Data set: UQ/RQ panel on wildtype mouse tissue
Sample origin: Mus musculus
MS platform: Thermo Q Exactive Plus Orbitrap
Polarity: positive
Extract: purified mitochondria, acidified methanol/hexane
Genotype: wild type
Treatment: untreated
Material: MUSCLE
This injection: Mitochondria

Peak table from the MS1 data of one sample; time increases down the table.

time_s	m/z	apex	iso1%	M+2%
272	675.516	5.5e4	-	-
272	948.764	5.1e4	-	-
272	982.761	5.0e4	-	-
272	657.546	5.0e4	-	-
272	902.659	4.8e4	-	-
272	741.608	4.6e4	-	-
272	606.556	4.5e4	-	-
272	650.611	4.4e4	61	-
272	987.747	4.4e4	-	-
272	951.762	4.3e4	-	-
272	733.548	4.3e4	-	-
272	988.734	4.1e4	-	-
272	990.748	4.1e4	-	-
272	718.612	3.9e4	-	-
272	671.565	3.8e4	-	-
272	997.777	3.0e4	-	-
272	651.538	2.1e4	-	-
272	729.236	2.1e4	-	-
272	704.508	1.9e4	-	-
273	849.619	6.9e4	-	-
273	648.574	6.7e4	-	-
273	722.650	6.7e4	-	-
273	742.610	6.5e4	-	-
273	839.665	5.4e4	-	-
273	894.753	5.2e4	-	-
273	616.579	5.2e4	-	-
273	863.624	4.9e4	-	-
273	668.617	4.6e4	-	-
273	649.589	4.0e4	-	-
273	717.553	3.9e4	-	-
273	711.558	2.9e4	-	-
273	621.572	2.4e4	-	-
273	879.746	2.3e4	-	-
273	683.627	1.7e4	-	-
273	757.475	1.6e4	-	-
273	697.215	1.4e4	-	-
274	876.652	4.8e4	-	-
274	978.793	4.7e4	-	-
274	640.585	4.4e4	-	-
274	677.448	3.5e4	-	-
274	979.772	3.1e4	-	-
274	735.640	2.6e4	-	-
275	600.463	4.4e4	-	-
276	939.646	5.9e4	66	-
276	909.739	5.6e4	-	-
276	755.634	4.2e4	-	-
276	892.749	3.9e4	-	-
276	630.569	3.2e4	-	-
276	781.675	2.8e4	-	-
276	620.579	2.7e4	-	-
276	691.037	1.5e4	-	-
276	731.431	1.4e4	-	-
276	747.554	3.7e4	-	-
276	790.677	2.9e4	-	-
276	723.652	2.7e4	-	-
277	663.584	7.1e4	-	-
277	882.671	7.1e4	78	-
277	612.619	6.4e4	-	-
277	924.772	5.5e4	-	-
277	841.698	4.6e4	-	-
277	664.597	3.4e4	-	-
277	904.724	2.9e4	-	-
277	719.408	1.5e4	-	-
277	897.736	5.8e4	-	-
277	926.785	4.0e4	-	-
277	840.694	3.5e4	-	-
277	724.644	3.4e4	-	-
277	612.453	3.3e4	-	-
277	854.728	3.2e4	-	-
277	770.626	3.1e4	-	-
277	899.732	2.9e4	-	-
277	726.589	2.7e4	-	-
277	682.606	2.7e4	-	-
277	602.454	1.8e4	-	-
278	638.572	5.4e4	-	-
278	688.607	5.4e4	-	-
278	650.616	4.4e4	-	-
278	798.672	3.7e4	-	-
278	860.678	3.6e4	-	-
278	632.479	3.2e4	-	-
278	631.464	3.1e4	-	-
278	699.590	2.4e4	-	-
278	749.077	1.7e4	-	-
279	880.760	7.1e4	-	-
279	843.646	5.9e4	-	-
279	842.659	5.4e4	-	-
279	857.679	5.2e4	-	-
279	791.554	4.7e4	-	-
279	919.720	4.6e4	-	-
279	748.543	4.6e4	-	-
279	913.717	4.6e4	-	-
279	742.618	4.4e4	-	-
279	936.752	4.1e4	-	-
279	886.705	4.1e4	-	-
279	885.706	4.0e4	-	-
279	749.544	3.7e4	-	-
279	650.437	3.6e4	-	-
279	769.641	2.6e4	-	-
279	690.616	2.4e4	-	-
279	611.545	1.8e4	-	-
